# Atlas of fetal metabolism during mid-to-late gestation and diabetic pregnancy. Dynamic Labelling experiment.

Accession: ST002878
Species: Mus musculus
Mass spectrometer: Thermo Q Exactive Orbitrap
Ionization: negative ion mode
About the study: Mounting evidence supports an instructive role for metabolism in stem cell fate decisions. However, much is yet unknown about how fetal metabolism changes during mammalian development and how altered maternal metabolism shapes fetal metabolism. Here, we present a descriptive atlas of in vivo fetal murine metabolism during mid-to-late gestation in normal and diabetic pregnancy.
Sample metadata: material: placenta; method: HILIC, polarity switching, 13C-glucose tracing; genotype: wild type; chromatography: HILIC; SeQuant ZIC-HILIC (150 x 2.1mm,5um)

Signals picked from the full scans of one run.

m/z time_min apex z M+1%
227.1642 4.79 1.1e4 - -
207.0493 4.79 1.1e4 - -
197.0807 4.79 1.1e4 - -
244.1180 4.79 9.7e3 - -
207.1378 4.79 9.6e3 - -
175.0710 4.84 1.3e5 - -
118.0495 4.84 1.3e5 - -
253.0183 4.84 1.1e5 - -
160.0601 4.84 1.1e5 - -
145.0604 4.84 1.1e5 - -
357.1243 4.84 1.0e5 1 15
317.1317 4.84 5.8e4 - -
880.5434 4.84 5.5e4 1 40
168.0401 4.84 4.8e4 - -
730.3681 4.84 4.7e4 1 35
613.2891 4.84 4.7e4 - -
847.4469 4.84 4.6e4 1 33
518.1923 4.84 4.4e4 - -
267.0334 4.84 4.1e4 - -
124.0059 4.84 3.6e4 - -
668.3671 4.84 2.9e4 - -
265.0774 4.84 2.8e4 - -
127.0498 4.84 2.8e4 - -
496.2106 4.84 2.8e4 - -
262.0535 4.84 2.7e4 - -
156.0656 4.84 2.6e4 - -
964.5257 4.84 2.6e4 - -
154.0607 4.84 2.6e4 - -
752.3494 4.84 2.6e4 - -
127.0134 4.84 2.5e4 - -
252.0219 4.84 2.4e4 - -
173.0442 4.84 2.3e4 - -
211.1076 4.84 2.1e4 - -
221.1536 4.84 1.9e4 - -
283.1323 4.84 1.9e4 - -
170.0939 4.84 1.8e4 - -
294.1780 4.84 1.8e4 - -
307.1653 4.84 1.7e4 - -
295.1241 4.84 1.7e4 - -
197.0919 4.84 1.6e4 - -
211.0823 4.84 1.6e4 - -
174.0757 4.84 1.6e4 - -
125.0957 4.84 1.5e4 - -
96.9587 4.84 1.5e4 - -
269.1023 4.84 1.4e4 - -
155.0812 4.84 1.4e4 - -
141.0543 4.84 1.3e4 - -
136.9899 4.84 1.3e4 - -
240.0454 4.89 1.1e5 - -
433.1923 4.89 7.5e4 - -
187.0963 4.89 6.8e4 - -
205.0817 4.89 6.5e4 - -
108.0188 4.89 5.9e4 - -
284.0354 4.89 5.9e4 - -
401.1140 4.89 5.6e4 - -
222.0348 4.89 5.6e4 - -
103.0387 4.89 5.5e4 - -
152.0218 4.89 4.4e4 - -
249.0459 4.89 4.2e4 - -
166.0604 4.89 3.7e4 - -
187.0600 4.89 3.3e4 - -
312.0905 4.89 3.0e4 - -
196.0556 4.89 2.8e4 - -
290.0872 4.89 2.8e4 - -
168.0567 4.89 2.7e4 - -
170.0810 4.89 2.6e4 - -
201.0868 4.89 2.4e4 - -
246.1086 4.89 2.3e4 - -
236.1043 4.89 1.8e4 - -
172.0965 4.89 1.4e4 - -
986.5070 4.89 1.4e4 - -
262.1440 4.89 1.3e4 - -
94.9823 4.89 1.3e4 - -
125.8989 4.89 1.2e4 - -
169.0522 4.89 9.9e3 - -
540.1739 4.94 2.3e4 - -
151.0314 4.94 2.2e4 - -
127.9712 4.94 1.7e4 - -
152.0008 4.94 1.6e4 - -
338.1082 4.94 1.5e4 - -
192.0864 4.94 1.4e4 - -
167.9638 4.94 1.2e4 - -
144.0288 4.94 9.1e3 - -
262.0276 4.99 7.8e4 - -
108.0280 4.99 6.6e4 - -
343.1133 4.99 3.3e4 - -
423.0961 4.99 2.9e4 - -
132.0287 4.99 2.7e4 - -
389.0963 4.99 2.2e4 - -
177.0392 4.99 1.9e4 - -
119.0334 5.04 6.0e4 - -
457.1547 5.04 1.4e4 - -
376.1169 5.04 1.2e4 - -
110.0597 5.10 9.9e4 - -
254.0330 5.10 4.3e4 - -
237.9312 5.10 3.9e4 - -
216.0242 5.10 3.9e4 - -
176.0314 5.10 3.6e4 - -
343.8952 5.10 2.9e4 - -
281.9963 5.10 2.8e4 - -
166.0459 5.10 2.8e4 - -
92.0491 5.10 2.3e4 - -
290.0284 5.10 2.0e4 - -
321.9894 5.10 2.0e4 - -
241.0932 5.10 1.6e4 - -
292.1659 5.10 1.5e4 - -
233.0922 5.10 1.1e4 - -
166.0624 5.10 1.0e4 - -
297.0460 5.10 9.1e3 - -
334.8951 5.16 1.3e5 - -
294.9026 5.16 1.1e5 - -
400.8664 5.16 9.9e4 - -
172.9566 5.16 7.4e4 - -
206.9487 5.16 7.3e4 - -
312.0102 5.16 5.8e4 - -
377.9816 5.16 5.3e4 - -
154.9460 5.16 5.1e4 - -
222.0972 5.16 4.7e4 - -
277.9238 5.16 4.7e4 - -
440.8588 5.16 4.0e4 - -
312.9133 5.16 3.4e4 - -
223.0271 5.16 3.3e4 - -
212.0223 5.16 3.1e4 - -
194.9046 5.16 3.1e4 - -
268.9236 5.16 3.0e4 - -
286.8896 5.16 3.0e4 - -
153.0269 5.16 2.9e4 - -
506.8302 5.16 2.1e4 - -
352.8603 5.16 1.9e4 - -
522.8041 5.16 1.8e4 - -
248.8941 5.16 1.6e4 - -
272.0179 5.16 1.6e4 - -
377.1412 5.16 1.2e4 - -
252.0651 5.16 1.1e4 - -
122.0233 5.16 1.0e4 - -
212.9569 5.16 9.5e3 - -
117.9272 5.16 9.3e3 - -
256.0585 5.21 1.1e5 - -
131.0448 5.21 6.8e4 - -
246.8971 5.21 5.2e4 - -
199.0367 5.21 3.9e4 - -
258.0555 5.21 3.7e4 - -
171.9590 5.21 3.2e4 - -
417.9741 5.21 3.1e4 - -
229.0473 5.21 2.7e4 - -
185.0430 5.21 2.4e4 - -
131.0334 5.21 2.3e4 - -
211.0383 5.21 1.8e4 - -
258.0740 5.21 1.8e4 - -
96.9869 5.21 1.7e4 - -
193.0193 5.21 1.5e4 - -
392.8534 5.21 1.5e4 - -
455.0959 5.21 1.4e4 - -
209.0654 5.21 1.3e4 - -
446.0960 5.21 1.2e4 - -
288.8868 5.21 1.1e4 - -
125.0229 5.21 1.0e4 - -
109.0281 5.21 9.9e3 - -
97.0281 5.21 9.5e3 - -
295.8898 5.21 9.2e3 - -
105.0543 5.21 8.4e3 - -
139.0419 5.27 1.4e5 - -
242.0773 5.27 1.3e5 - -
138.0385 5.27 9.2e4 - -
270.0646 5.27 7.1e4 - -
174.0291 5.27 5.3e4 - -
166.0166 5.27 3.9e4 - -
127.0386 5.27 2.2e4 - -
321.0103 5.27 2.1e4 - -
483.9455 5.27 1.8e4 - -
341.1453 5.27 1.4e4 - -
200.0531 5.27 1.4e4 - -
145.9821 5.27 1.3e4 - -
203.0096 5.27 1.3e4 - -
254.0889 5.27 1.2e4 - -
408.8271 5.27 1.1e4 - -
605.8834 5.27 8.7e3 - -
391.5700 5.33 1.3e5 2 28
784.1477 5.33 1.2e5 1 31
350.8688 5.33 9.6e4 - -
265.0434 5.33 7.1e4 - -
456.8329 5.33 3.1e4 - -
393.9554 5.33 2.9e4 - -
255.0875 5.33 2.8e4 - -
327.9841 5.33 2.1e4 - -
183.0399 5.33 2.0e4 - -
202.1185 5.33 1.5e4 - -
528.0516 5.33 1.3e4 - -
562.7963 5.33 1.2e4 - -
224.0819 5.33 1.0e4 - -
210.0797 5.33 9.5e3 - -
242.1024 5.33 8.0e3 - -
310.8767 5.39 1.3e5 - -
272.9431 5.39 9.9e4 - -
416.8405 5.39 7.4e4 - -
366.8425 5.39 4.4e4 - -
432.8142 5.39 3.9e4 - -
293.8978 5.39 3.2e4 - -
166.0472 5.39 2.7e4 - -
472.8065 5.39 2.2e4 - -
253.9052 5.39 2.1e4 - -
359.8692 5.39 2.0e4 - -
433.9478 5.39 1.9e4 - -
258.1815 5.39 1.7e4 - -
499.9196 5.39 1.7e4 - -
538.7783 5.39 1.7e4 - -
124.0502 5.39 1.5e4 - -
88.0026 5.39 1.5e4 - -
270.9452 5.45 1.0e5 - -
150.0407 5.45 7.6e4 - -
103.0023 5.45 6.9e4 - -
220.8861 5.45 6.4e4 - -
326.8504 5.45 5.1e4 - -
277.0855 5.45 4.7e4 - -
260.8789 5.45 4.7e4 - -
133.0128 5.45 4.2e4 - -
178.9327 5.45 4.0e4 - -
206.9103 5.45 1.7e4 - -
149.0594 5.45 1.1e4 - -
242.0400 5.50 7.5e4 - -
128.0703 5.50 7.4e4 - -
163.0234 5.50 6.4e4 - -
262.8711 5.50 4.0e4 - -
214.1073 5.50 3.8e4 - -
143.0448 5.50 3.8e4 - -
348.0859 5.50 3.2e4 - -
290.0873 5.50 1.8e4 - -
368.8341 5.50 1.5e4 - -
139.0322 5.50 1.5e4 - -
164.0373 5.56 1.2e5 - -
163.0387 5.56 1.1e5 - -
119.0488 5.56 5.1e4 - -
269.0539 5.56 3.8e4 - -
180.9249 5.56 3.6e4 - -
233.0768 5.56 2.7e4 - -
306.0756 5.56 1.9e4 - -
278.8449 5.56 1.8e4 - -
227.0558 5.56 1.6e4 - -
182.9220 5.56 1.5e4 - -
83.9609 5.56 1.2e4 - -
137.0230 5.56 9.0e3 - -
189.0017 5.61 1.2e5 - -
256.0585 5.61 1.1e5 - -
154.0165 5.61 6.4e4 - -
224.0118 5.61 5.7e4 - -
194.0671 5.61 3.7e4 - -
226.0379 5.61 3.6e4 - -
114.0183 5.61 3.0e4 - -
152.9944 5.61 2.3e4 - -
214.8652 5.61 2.0e4 - -
232.0929 5.61 1.1e4 - -
271.2271 5.61 9.4e3 - -
191.0549 5.67 1.4e5 - -
124.0138 5.67 9.9e4 - -
226.9758 5.67 7.4e4 - -
245.1133 5.67 6.0e4 - -
166.0120 5.67 3.2e4 - -
211.0825 5.67 2.9e4 - -
157.0103 5.67 2.8e4 - -
198.9531 5.67 1.8e4 - -
107.0430 5.67 1.2e4 - -
138.0546 5.67 1.1e4 - -
92.0240 5.67 1.1e4 - -
152.8822 5.72 1.3e5 - -
96.9207 5.72 1.2e5 - -
150.8852 5.72 1.2e5 - -
99.0074 5.72 1.2e5 - -
194.9844 5.72 1.0e5 - -
111.0074 5.72 9.8e4 - -
136.8902 5.72 9.2e4 - -
90.9344 5.72 8.2e4 - -
226.0115 5.72 7.2e4 - -
98.9654 5.72 6.7e4 - -
132.8664 5.72 6.7e4 - -
208.9334 5.72 6.3e4 - -
173.0806 5.72 6.2e4 - -
197.0209 5.72 5.6e4 - -
74.9605 5.72 5.3e4 - -
417.1785 5.72 5.2e4 1 22
258.0556 5.72 3.6e4 - -
135.8933 5.72 3.4e4 - -
131.0448 5.72 3.1e4 - -
228.0080 5.72 2.4e4 - -
76.9576 5.72 2.3e4 - -
232.9237 5.72 2.2e4 - -
136.8618 5.72 2.1e4 - -
114.0582 5.72 1.9e4 - -
144.0288 5.72 1.5e4 - -
184.0603 5.72 9.9e3 - -
174.0111 5.78 6.0e4 - -
292.0664 5.78 3.8e4 - -
134.9242 5.78 1.8e4 - -
191.0661 5.78 1.7e4 - -
121.0505 5.78 1.7e4 - -
156.9061 5.78 1.6e4 - -
133.0506 5.78 1.6e4 - -
161.0076 5.78 1.5e4 - -
470.2240 5.78 1.3e4 - -
115.0514 5.78 1.2e4 - -
121.0394 5.78 1.1e4 - -
196.8988 5.83 3.0e4 - -
304.0656 5.83 2.9e4 - -
140.9767 5.89 1.2e5 - -
342.8242 5.89 1.2e5 - -
188.9381 5.89 9.4e4 - -
228.9309 5.89 6.6e4 - -
178.9326 5.89 6.5e4 - -
162.9591 5.89 6.5e4 - -
267.0735 5.89 5.3e4 - -
214.0111 5.89 5.2e4 - -
206.9102 5.89 3.5e4 - -
206.9488 5.89 3.4e4 - -
144.0652 5.89 3.3e4 - -
294.9023 5.89 1.5e4 - -
276.8528 5.95 9.4e4 - -
358.7982 5.95 4.9e4 - -
200.9406 5.95 4.8e4 - -
195.0735 5.95 4.3e4 - -
416.8402 5.95 2.7e4 - -
137.0346 5.95 1.8e4 - -
357.1403 5.95 1.6e4 - -
198.9908 5.95 1.5e4 - -
94.9823 5.95 1.0e4 - -
344.8996 6.00 7.6e4 - -
193.0706 6.00 7.1e4 - -
360.8738 6.00 5.7e4 - -
328.9258 6.00 4.2e4 - -
320.0910 6.00 2.8e4 - -
112.9866 6.00 2.7e4 - -
258.0280 6.00 2.7e4 - -
211.0478 6.00 2.6e4 - -
140.9382 6.00 2.2e4 - -
134.8932 6.05 9.0e4 - -
209.0290 6.05 9.0e4 - -
262.9542 6.05 7.1e4 - -
244.9436 6.05 2.9e4 - -
206.0294 6.05 2.7e4 - -
227.1024 6.05 2.2e4 - -
72.9917 6.05 2.1e4 - -
234.0610 6.05 2.0e4 - -
376.8473 6.05 1.9e4 - -
231.0200 6.05 1.7e4 - -
327.1584 6.11 1.2e5 - -
96.9682 6.11 7.9e4 - -
260.9175 6.11 7.1e4 - -
346.9750 6.11 6.6e4 - -
362.9490 6.11 6.5e4 - -
290.0671 6.11 6.0e4 - -
183.0652 6.11 5.9e4 - -
123.0049 6.11 5.6e4 - -
190.0345 6.11 5.2e4 - -
196.0731 6.11 5.2e4 - -
280.1030 6.11 4.8e4 - -
265.0297 6.11 4.3e4 - -
224.9984 6.11 3.8e4 - -
330.0597 6.11 3.1e4 - -
161.0441 6.11 2.9e4 - -
118.0396 6.11 2.3e4 - -
206.1022 6.16 1.3e5 - -
240.9723 6.16 1.3e5 - -
119.0334 6.16 1.2e5 - -
204.0866 6.16 1.2e5 - -
144.9740 6.16 1.1e5 - -
217.0316 6.16 1.1e5 - -
423.2334 6.16 1.1e5 - -
330.0795 6.16 1.1e5 - -
210.0373 6.16 9.7e4 - -
220.0815 6.16 9.6e4 - -
222.9614 6.16 9.2e4 - -
381.2228 6.16 9.1e4 - -
383.2022 6.16 8.3e4 - -
362.0846 6.16 8.1e4 - -
184.9845 6.16 7.9e4 - -
276.8914 6.16 7.2e4 - -
137.0569 6.16 6.9e4 - -
278.9283 6.16 5.9e4 - -
281.0037 6.16 5.8e4 - -
256.9462 6.16 5.7e4 - -
285.5357 6.16 5.5e4 - -
150.0158 6.16 5.2e4 - -
300.9360 6.16 5.1e4 - -
138.0182 6.16 5.0e4 - -
344.1313 6.16 5.0e4 - -
159.0285 6.16 4.9e4 - -
169.0103 6.16 4.7e4 - -
178.9712 6.16 4.4e4 - -
306.0407 6.16 4.2e4 - -
340.9669 6.16 4.2e4 - -
402.1157 6.16 3.3e4 - -
138.9788 6.16 3.3e4 - -
165.9899 6.16 2.4e4 - -
139.0361 6.20 1.3e5 - -
437.0240 6.20 1.3e5 - -
223.0577 6.20 1.2e5 - -
116.0339 6.20 1.1e5 - -
198.1098 6.20 1.1e5 - -
339.1395 6.20 1.0e5 - -
238.9354 6.20 1.0e5 - -
226.0112 6.20 8.4e4 - -
155.0101 6.20 7.2e4 - -
